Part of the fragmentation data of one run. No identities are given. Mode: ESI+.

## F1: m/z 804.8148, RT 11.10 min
mz,intensity
158.960,158
181.080,146
216.925,173
226.948,999
242.928,155
254.953,143
256.965,155
267.113,143
432.337,173
447.884,155
461.886,164
464.057,194
471.400,158
498.894,316
601.182,146
629.538,161
630.377,146
634.888,149
702.857,146
703.812,158
770.849,143
802.895,137

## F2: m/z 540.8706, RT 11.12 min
mz,intensity
129.988,215
132.967,74
132.989,92
135.005,150
158.966,189
193.086,115
200.952,999
202.994,135
226.949,191
243.937,70
254.083,123
265.982,94
266.983,83
268.931,97
270.978,108
271.981,72
335.141,79
336.932,99
466.857,112
479.332,115
538.335,128
539.276,105

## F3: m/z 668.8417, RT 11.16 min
mz,intensity
90.977,186
158.963,276
191.037,165
200.956,231
216.929,165
226.952,999
227.955,192
243.939,180
259.926,210
287.073,156
294.938,174
303.951,153
332.908,150
336.931,162
362.924,237
394.881,153
404.914,165
417.110,186
430.920,252
438.190,168
456.821,147
632.379,171

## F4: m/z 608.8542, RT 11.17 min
mz,intensity
132.983,106
135.006,118
158.968,228
174.939,133
200.952,999
201.954,145
205.988,112
219.106,116
226.954,361
242.940,104
265.956,157
268.963,104
294.928,112
336.924,247
337.934,143
339.109,130
362.325,126
362.938,122
366.901,112
377.238,106
442.384,112
606.382,120

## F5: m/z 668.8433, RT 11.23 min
mz,intensity
91.978,154
158.965,459
177.064,192
200.952,170
226.953,999
243.940,185
266.966,170
270.981,173
281.946,163
363.922,163
381.074,214
393.895,176
394.889,324
396.867,163
407.222,185
430.904,346
431.919,157
472.883,170
498.899,462
556.856,179
576.430,166
599.393,173

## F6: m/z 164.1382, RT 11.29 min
mz,intensity
106.065,57
107.073,42
108.078,31
115.054,49
119.065,47
120.082,110
121.089,46
122.101,47
133.083,53
134.098,466
135.106,999
136.109,56
146.096,147
148.111,154
149.119,141
150.124,58

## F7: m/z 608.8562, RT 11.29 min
mz,intensity
129.992,142
135.000,184
158.964,127
170.078,130
192.926,122
198.001,169
200.954,999
202.954,164
226.955,545
238.929,135
243.942,125
251.042,125
252.176,127
270.975,232
298.918,115
336.928,217
406.964,127
532.358,234
577.400,135
606.380,140
606.503,125
607.346,127

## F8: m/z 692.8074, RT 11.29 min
mz,intensity
158.964,514
200.955,166
216.926,205
218.917,166
226.954,999
227.950,144
234.944,136
243.945,141
265.970,156
266.994,132
287.024,124
336.930,229
352.901,234
406.964,139
420.897,202
427.347,136
464.919,151
472.903,151
476.881,139
502.894,173
505.893,119
689.660,146

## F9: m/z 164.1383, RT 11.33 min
mz,intensity
103.056,73
106.066,77
107.071,188
108.080,83
119.072,86
120.081,301
121.089,70
121.881,47
122.099,95
133.082,73
134.098,958
135.057,47
135.105,999
136.105,155
148.112,265
149.084,84
149.122,262
150.126,102

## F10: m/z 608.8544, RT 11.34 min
mz,intensity
109.115,120
132.990,125
135.003,195
159.972,118
161.851,107
200.954,999
226.950,490
228.960,141
233.119,141
249.128,132
249.156,120
270.981,188
277.143,123
315.234,125
336.930,304
337.938,109
352.918,152
362.934,116
381.111,109
407.156,159
471.316,125
588.058,152

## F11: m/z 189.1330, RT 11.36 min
mz,intensity
106.066,191
108.901,144
116.066,161
128.966,105
133.078,212
134.097,999
135.099,150
144.081,153
146.089,191
147.091,138
148.118,87
149.122,733
150.123,170
160.110,132
172.100,93
172.121,108
173.108,132
174.123,147
175.132,54

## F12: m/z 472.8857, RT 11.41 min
mz,intensity
129.984,144
132.991,183
158.963,117
179.072,122
200.953,999
201.957,134
203.059,95
226.951,203
251.997,125
265.965,249
270.976,107
336.932,71
375.242,78
405.205,105
407.285,169
407.299,110
407.312,166
439.021,103
439.446,88
468.372,76
471.232,83
471.348,142

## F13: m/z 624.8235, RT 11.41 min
mz,intensity
132.983,177
158.962,419
200.955,397
216.922,636
217.944,168
218.927,269
226.952,999
227.954,137
230.932,159
265.959,186
284.912,131
285.924,156
297.991,183
298.927,211
311.287,153
352.899,159
354.901,177
362.920,137
378.894,165
411.870,134
435.895,134
579.459,134

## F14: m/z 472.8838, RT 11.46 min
mz,intensity
135.005,161
136.002,101
174.949,101
200.951,999
225.103,96
226.952,146
265.958,101
267.960,118
268.937,116
270.000,114
271.969,103
275.204,99
311.938,90
313.948,103
336.926,184
338.275,131
360.332,137
403.277,92
430.936,109
470.240,139
470.399,109
471.322,199

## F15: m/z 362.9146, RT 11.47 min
mz,intensity
90.977,446
91.976,150
158.965,999
159.972,102
226.951,79
230.057,170
240.059,81
242.052,129
264.265,94
303.147,73
307.121,123
320.068,94
360.367,115
361.240,81

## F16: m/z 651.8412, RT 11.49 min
mz,intensity
90.978,217
158.965,159
226.953,999
242.928,413
242.960,196
243.941,305
244.982,213
268.954,203
308.224,173
309.991,169
311.936,237
312.047,159
347.165,163
362.939,271
378.907,183
381.157,224
381.305,190
404.909,349
434.933,224
532.861,183
539.349,217
592.845,180

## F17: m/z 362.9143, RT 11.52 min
mz,intensity
90.974,575
123.078,210
148.110,230
149.121,238
158.964,999
159.182,103
159.209,111
159.964,230
223.129,152
226.954,444
230.054,382
233.056,247
235.124,193
240.058,448
241.038,201
241.820,123
242.046,177
256.075,99
269.256,90
341.071,181
361.149,144
361.170,189

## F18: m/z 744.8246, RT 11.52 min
mz,intensity
158.961,176
216.919,216
226.950,179
294.954,229
336.925,830
352.907,222
362.923,226
374.158,193
379.931,166
401.938,193
404.913,670
406.947,159
472.897,999
474.942,222
479.221,166
520.376,186
540.890,528
608.875,256
664.860,163
667.655,173
709.369,169
741.691,183

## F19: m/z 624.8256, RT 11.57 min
mz,intensity
106.949,173
129.987,155
135.001,150
158.967,187
200.952,619
216.921,544
218.919,250
226.953,999
227.952,164
264.133,181
284.918,150
294.947,155
314.188,170
340.368,161
350.257,187
352.901,164
357.140,190
366.904,155
405.908,184
498.897,153
502.883,164
522.316,190

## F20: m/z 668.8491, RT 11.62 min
mz,intensity
158.965,386
200.958,454
226.952,999
254.963,176
265.972,186
270.978,200
283.266,254
285.269,186
309.279,203
312.314,200
326.897,180
330.255,180
336.927,190
362.927,247
399.191,186
430.919,210
431.933,193
434.896,176
439.155,227
488.043,190
498.895,410
636.409,200

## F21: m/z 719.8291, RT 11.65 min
mz,intensity
129.985,175
158.967,289
167.005,150
175.964,142
200.949,276
217.105,129
226.956,999
242.953,170
243.945,140
244.924,134
265.973,142
295.941,145
310.928,129
360.831,145
362.929,373
377.931,134
423.913,155
515.756,170
515.894,129
541.893,147
686.482,150
717.895,140

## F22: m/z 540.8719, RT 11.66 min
mz,intensity
129.990,167
132.985,93
135.002,203
158.969,77
195.099,100
197.975,173
200.952,999
205.089,84
226.953,164
239.082,118
243.941,126
250.909,85
265.960,94
266.181,77
270.979,119
276.927,84
281.176,87
283.262,80
504.804,105
537.396,98
538.410,123
539.178,119

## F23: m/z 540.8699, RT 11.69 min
mz,intensity
129.992,96
132.984,119
133.993,110
135.008,229
158.964,199
174.947,96
177.097,119
197.975,112
200.953,999
201.195,103
226.954,123
253.111,94
265.964,181
266.945,119
270.983,158
298.907,119
310.934,103
315.174,133
335.197,128
362.854,121
395.107,119
538.385,101

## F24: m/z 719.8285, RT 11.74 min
mz,intensity
158.964,290
159.963,136
174.948,164
200.955,192
218.930,178
226.954,999
242.944,256
243.941,192
265.967,270
360.348,145
362.930,206
378.914,153
379.919,164
380.948,156
395.895,134
404.910,167
430.911,178
470.025,156
472.898,298
515.733,159
547.017,156
638.853,150

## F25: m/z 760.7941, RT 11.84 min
mz,intensity
107.968,153
158.962,283
200.950,365
216.927,268
226.950,999
265.969,265
331.213,180
336.933,242
352.905,516
353.888,153
354.884,250
362.922,192
363.932,153
420.884,374
422.871,150
430.910,300
472.909,330
486.912,215
491.896,174
602.842,153
660.871,147
701.606,159

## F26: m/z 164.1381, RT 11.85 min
mz,intensity
105.046,55
106.067,102
107.077,76
108.084,59
117.058,54
118.066,41
119.072,58
120.079,210
121.088,57
122.092,57
133.077,48
133.096,113
134.097,649
135.104,999
135.944,30
136.108,168
137.036,57
137.139,54
146.093,61
148.114,185
149.122,172

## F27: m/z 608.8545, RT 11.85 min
mz,intensity
107.966,98
129.987,86
158.965,168
197.975,100
200.953,999
202.951,104
216.926,90
221.075,97
226.953,206
239.966,83
250.175,123
265.964,112
266.965,220
268.943,123
270.981,122
276.884,90
336.927,164
430.919,89
493.872,98
505.926,100
605.378,89
608.854,100

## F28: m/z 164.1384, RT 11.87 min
mz,intensity
91.055,86
106.066,52
107.077,78
108.068,74
109.080,81
116.064,46
118.067,77
119.072,63
120.082,346
121.088,73
122.099,86
134.051,83
134.098,967
135.105,999
136.108,330
138.088,63
147.098,81
148.112,136
149.121,391
149.145,61
150.121,61
162.132,59

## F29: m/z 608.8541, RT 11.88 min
mz,intensity
132.991,142
158.964,201
190.925,130
193.078,133
197.982,121
200.955,999
211.110,175
219.022,116
226.954,575
265.963,258
268.942,123
270.974,182
271.976,116
272.061,159
291.957,142
293.172,144
336.930,189
371.177,128
446.887,137
492.844,121
549.380,114
571.513,114

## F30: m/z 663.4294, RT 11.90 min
mz,intensity
139.147,182
158.965,138
197.087,164
226.955,428
233.117,155
252.878,138
265.967,237
294.944,138
327.230,155
439.195,261
472.900,164
495.267,460
496.283,278
502.889,152
525.415,149
551.326,999
552.340,700
553.339,141
601.353,161
607.391,641
608.395,366
661.545,231

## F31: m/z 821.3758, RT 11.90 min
mz,intensity
157.101,168
158.964,164
162.131,186
226.956,366
290.256,164
346.966,164
353.098,152
366.914,211
382.917,152
420.891,208
430.913,168
484.018,152
530.890,195
537.924,202
566.891,205
578.883,164
685.433,999
685.549,192
686.436,987
688.457,205
690.005,152
803.882,158

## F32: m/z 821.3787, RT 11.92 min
mz,intensity
158.168,184
158.962,199
159.156,148
200.950,154
226.951,890
270.980,196
271.979,178
336.933,145
401.941,160
412.862,187
421.896,166
447.394,148
527.012,163
534.853,181
575.869,154
598.826,160
635.858,190
681.571,151
685.440,999
686.441,338
687.449,196
689.528,151

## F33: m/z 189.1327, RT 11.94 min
mz,intensity
106.064,160
108.903,127
116.061,199
117.943,146
118.965,68
133.075,98
134.096,986
135.098,358
148.113,417
149.120,999
150.123,163
157.070,137
160.112,273
163.139,160
172.112,107
173.104,309
174.127,143
175.112,160
187.123,75
189.136,192

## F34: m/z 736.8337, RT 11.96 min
mz,intensity
135.005,164
226.951,999
227.011,210
242.923,168
362.935,400
365.167,180
380.910,235
404.904,158
404.956,168
412.904,177
430.914,722
431.910,193
447.898,187
473.926,180
498.904,148
512.913,171
529.029,148
634.875,332
635.893,168
637.848,180
638.989,151
702.845,219

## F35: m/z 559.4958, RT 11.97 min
mz,intensity
107.964,253
135.003,203
158.968,976
163.113,170
200.945,193
216.922,626
218.918,640
220.058,221
221.107,249
226.951,999
227.954,226
267.112,198
281.929,203
311.157,184
343.214,226
344.875,221
354.893,239
357.149,263
363.928,382
430.918,253
483.269,216
556.301,193

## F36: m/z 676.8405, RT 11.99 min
mz,intensity
200.957,454
226.953,604
228.814,172
265.961,476
265.998,163
270.976,269
336.927,999
341.057,191
394.200,163
404.914,441
418.850,175
430.910,150
431.918,150
437.192,157
469.922,250
470.135,182
472.900,723
566.894,179
654.864,150
666.758,150
674.432,210
674.596,182

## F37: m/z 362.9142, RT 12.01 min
mz,intensity
150.127,291
158.963,999
158.987,211
198.103,255
221.113,299
226.952,643
229.100,181
230.060,247
232.056,251
240.053,136
242.054,225
249.152,185
305.141,308
323.150,176
333.212,123
361.225,216

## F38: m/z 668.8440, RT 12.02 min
mz,intensity
137.060,149
158.965,188
200.951,204
226.951,999
247.167,172
279.223,149
284.277,175
294.941,253
310.175,172
311.143,201
336.917,162
362.927,477
396.907,182
420.885,250
430.912,500
461.886,165
472.901,227
498.905,208
531.179,156
541.850,162
582.898,169
587.336,178

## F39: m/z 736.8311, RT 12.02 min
mz,intensity
158.963,239
183.067,187
226.951,999
243.946,143
294.946,148
326.894,239
336.919,167
336.940,159
362.925,521
378.897,252
379.917,145
391.899,132
394.886,280
430.909,327
462.883,187
488.859,165
531.876,137
568.886,140
600.865,176
634.891,225
702.868,165
704.857,143

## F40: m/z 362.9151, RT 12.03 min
mz,intensity
90.975,506
158.965,999
159.922,89
213.054,204
226.956,626
230.058,253
232.060,275
240.058,204
268.308,227
293.208,222
342.070,209
348.166,93

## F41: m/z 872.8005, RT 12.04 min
mz,intensity
158.962,171
176.969,147
226.952,999
254.953,138
294.935,219
295.941,228
306.207,174
362.921,351
364.929,165
378.921,177
381.304,156
407.034,204
430.910,732
462.850,147
498.919,159
530.857,183
566.903,174
595.872,183
770.903,156
844.167,162
868.827,156
869.660,147

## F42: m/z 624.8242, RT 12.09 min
mz,intensity
129.992,132
158.965,384
195.104,177
200.952,359
215.028,138
216.925,811
217.934,127
218.934,246
226.952,999
227.954,243
263.129,193
284.913,152
293.134,141
294.946,132
301.210,155
341.375,149
362.922,240
406.898,132
420.882,160
446.905,149
472.907,132
606.368,127

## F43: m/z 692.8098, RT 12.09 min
mz,intensity
158.967,230
197.975,317
200.952,289
216.923,655
217.944,154
226.953,999
226.986,145
235.004,175
242.928,141
285.938,197
294.938,191
333.268,160
336.927,246
341.151,166
349.259,234
362.926,154
404.916,267
419.031,151
422.889,197
558.432,203
690.603,166
690.645,163

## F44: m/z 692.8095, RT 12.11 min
mz,intensity
200.956,128
216.927,343
226.953,999
227.956,140
228.957,147
265.964,144
270.979,199
276.931,133
277.183,130
283.970,118
284.910,381
336.931,144
353.921,147
400.900,125
420.890,336
421.038,121
434.883,123
491.197,135
541.890,128
638.853,123
646.081,118
659.996,118

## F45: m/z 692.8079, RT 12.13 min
mz,intensity
200.951,138
203.053,133
216.922,371
218.115,138
218.925,253
226.953,999
227.957,130
243.941,241
270.975,143
312.029,128
350.946,141
352.899,241
362.927,151
366.918,151
367.916,138
420.893,206
421.918,203
430.916,213
469.916,141
547.849,128
582.886,168
624.874,128

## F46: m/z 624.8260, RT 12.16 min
mz,intensity
138.064,157
158.969,163
200.953,283
216.922,619
226.953,999
227.956,166
276.940,154
283.958,163
284.915,151
294.946,180
295.965,134
311.315,154
336.931,385
342.902,154
352.901,134
359.361,157
362.924,128
385.223,128
404.897,137
406.921,240
585.910,134
622.621,137

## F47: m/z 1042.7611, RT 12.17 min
mz,intensity
158.966,366
226.949,423
294.943,250
336.922,196
362.929,454
430.910,999
431.921,190
434.878,213
498.901,494
499.898,173
566.895,535
567.888,291
634.880,484
636.905,244
638.851,200
683.176,210
702.865,630
770.845,264
838.873,230
840.823,180
906.806,173
907.735,193

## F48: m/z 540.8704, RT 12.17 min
mz,intensity
107.966,127
129.990,219
135.005,329
153.090,181
158.964,472
197.978,164
200.953,999
201.960,240
226.948,339
227.955,175
228.951,140
265.962,171
266.965,140
270.975,150
277.175,150
282.291,178
309.164,188
315.187,246
336.930,294
446.925,233
497.257,212
538.415,154

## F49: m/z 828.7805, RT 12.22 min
mz,intensity
158.965,440
226.955,999
227.951,233
268.970,175
270.977,175
284.912,179
294.950,209
329.260,227
336.929,278
352.893,275
354.906,172
362.929,378
420.883,491
422.880,179
430.902,220
472.898,220
488.866,209
489.872,203
608.870,264
624.827,175
625.832,196
759.714,189

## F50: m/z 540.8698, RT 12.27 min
mz,intensity
135.003,285
149.093,155
158.966,263
200.953,999
201.955,130
226.950,487
255.116,140
265.959,347
266.915,150
268.942,256
270.977,280
336.928,317
337.930,138
356.241,125
359.042,145
362.095,118
362.932,121
404.918,187
405.070,118
455.278,121
471.272,135
504.513,165

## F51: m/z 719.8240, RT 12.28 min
mz,intensity
158.965,432
200.951,356
226.951,999
242.930,167
243.943,263
265.964,161
271.126,178
285.067,150
294.940,293
310.918,164
311.935,282
336.933,183
362.920,170
374.338,153
378.921,397
379.913,189
381.285,150
430.919,342
448.914,156
472.915,167
502.878,153
575.348,150

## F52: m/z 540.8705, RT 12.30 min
mz,intensity
123.041,152
129.987,140
133.985,121
135.005,253
158.962,121
197.986,135
200.953,999
208.946,160
216.925,166
222.952,112
226.953,233
267.067,123
283.278,185
294.949,168
381.789,129
435.911,154
525.224,112
537.581,112
538.266,135
539.015,157
539.278,126
539.359,199

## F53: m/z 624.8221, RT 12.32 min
mz,intensity
90.979,337
139.040,169
158.965,301
175.956,132
198.050,141
200.952,292
216.920,337
216.961,144
218.920,165
226.953,999
234.156,138
236.926,147
243.946,214
265.959,153
340.363,171
352.896,138
362.912,171
390.884,208
396.868,150
420.881,150
453.953,156
566.895,169

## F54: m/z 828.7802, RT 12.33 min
mz,intensity
123.039,225
158.967,410
218.924,171
226.956,999
227.948,149
336.930,155
352.895,445
362.921,301
378.925,149
404.906,147
420.884,269
422.880,168
430.910,244
443.247,174
490.878,155
520.819,136
531.877,212
540.877,318
571.867,141
622.904,152
626.849,166
702.862,198

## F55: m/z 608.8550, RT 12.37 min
mz,intensity
175.956,142
200.955,781
226.950,367
265.961,453
266.966,149
268.814,131
270.977,491
297.899,137
301.261,144
336.930,999
337.013,134
339.986,131
404.912,498
405.919,131
430.912,299
434.907,142
472.895,170
476.300,187
488.891,137
540.342,215
576.412,154
607.300,210

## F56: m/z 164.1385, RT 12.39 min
mz,intensity
91.051,63
94.065,71
103.050,47
104.055,67
106.065,67
107.069,48
118.064,96
119.072,68
120.083,266
121.089,133
132.010,46
132.062,70
134.097,586
135.104,999
135.127,65
136.079,39
136.119,43
137.109,41
148.111,144
149.121,280
150.123,49

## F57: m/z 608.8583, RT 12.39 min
mz,intensity
90.983,156
130.985,121
132.995,193
137.058,121
158.961,349
197.995,190
200.952,999
226.953,240
227.955,158
253.057,178
268.964,119
270.976,183
295.144,126
301.161,143
319.207,121
336.918,208
360.941,143
378.926,136
382.884,116
420.887,139
430.924,158
476.888,131

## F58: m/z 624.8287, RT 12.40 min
mz,intensity
72.057,226
146.997,192
150.980,222
158.965,400
165.059,175
200.955,315
216.925,722
218.923,205
226.954,999
228.952,175
230.915,226
254.948,198
263.128,175
270.975,219
282.138,185
311.299,185
352.900,226
362.930,171
488.787,229
505.887,195
547.962,202
623.324,215

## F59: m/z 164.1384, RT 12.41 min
mz,intensity
94.076,81
98.964,61
103.054,83
105.058,69
107.089,47
108.082,56
109.084,56
116.070,82
118.066,60
120.083,84
121.088,216
122.103,82
123.095,67
132.081,58
134.097,752
135.105,999
136.109,288
147.103,33
148.114,217
149.123,362
150.092,46
150.126,72

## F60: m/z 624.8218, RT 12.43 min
mz,intensity
135.006,144
140.960,155
147.003,139
158.963,349
158.984,155
175.039,152
200.953,189
205.128,129
216.926,834
226.950,999
265.961,215
280.162,165
282.947,181
284.952,191
348.987,134
352.902,239
353.908,152
357.146,136
362.923,136
404.933,131
522.287,134
553.368,152

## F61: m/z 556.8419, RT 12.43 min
mz,intensity
129.991,140
140.960,134
158.962,999
176.982,183
200.953,281
201.124,134
205.117,150
216.918,208
217.122,134
217.929,137
218.926,116
226.952,431
227.948,180
247.102,186
309.174,159
327.145,140
355.133,168
434.877,144
517.318,119
540.295,128
554.347,202
554.379,113

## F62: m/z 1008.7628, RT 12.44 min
mz,intensity
158.965,401
200.949,148
226.953,999
294.951,161
321.204,157
336.925,151
362.930,238
362.988,196
363.929,154
406.930,161
420.894,225
430.912,507
433.919,157
469.915,148
472.895,186
485.895,154
498.898,283
566.885,225
598.826,238
692.873,190
734.811,151
748.583,177

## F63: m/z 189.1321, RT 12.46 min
mz,intensity
103.056,212
106.899,178
107.064,237
108.905,141
134.097,707
144.079,148
148.112,151
149.121,999
150.120,169
159.093,188
160.111,163
169.138,77
172.094,132
173.100,181
174.112,154
174.139,169
176.146,154

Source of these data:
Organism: Acropora yongei
Acquired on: maXis
Preparation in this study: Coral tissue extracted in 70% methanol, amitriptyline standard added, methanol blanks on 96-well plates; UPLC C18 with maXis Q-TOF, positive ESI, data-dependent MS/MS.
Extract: 70% methanol
Method: C18 UPLC, positive ESI, maXis Q-TOF
Material: coral tissue extract
Dataset: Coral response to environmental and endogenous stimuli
